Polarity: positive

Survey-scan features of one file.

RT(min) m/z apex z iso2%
17.06 706.708 4.6e1 - -
17.06 1163.528 4.4e1 - -
17.06 649.634 4.1e1 - -
17.06 541.546 3.8e1 - -
17.06 547.498 3.4e1 - -
17.06 573.507 3.2e1 - -
17.06 673.636 3.0e1 - -
17.06 897.439 2.0e1 - -
17.06 511.503 2.0e1 - -
17.07 553.548 6.3e1 - -
17.07 586.531 5.1e1 - -
17.07 637.634 5.1e1 - -
17.07 659.620 4.7e1 - -
17.07 1001.484 3.7e1 - -
17.07 547.480 3.4e1 - -
17.07 967.523 3.1e1 - -
17.07 518.469 2.9e1 - -
17.07 411.343 2.8e1 - -
17.07 916.432 2.6e1 - -
17.08 551.527 5.8e1 - -
17.08 1029.531 5.6e1 - -
17.08 619.597 5.5e1 - -
17.08 631.586 5.4e1 - -
17.08 1001.503 4.4e1 - -
17.08 586.520 4.2e1 - -
17.08 587.524 3.9e1 - -
17.08 671.617 3.1e1 - -
17.08 1002.520 2.8e1 - -
17.08 466.434 2.4e1 - -
17.08 708.468 1.7e1 - -
17.08 313.232 1.5e1 - -
17.09 362.927 5.7e1 - -
17.09 838.828 2.7e1 - -
17.09 504.449 2.4e1 - -
17.09 869.443 2.2e1 - -
17.10 692.688 5.6e1 - -
17.10 663.655 5.1e1 - -
17.10 649.644 5.1e1 - -
17.10 700.662 4.6e1 - -
17.10 921.429 3.5e1 - -
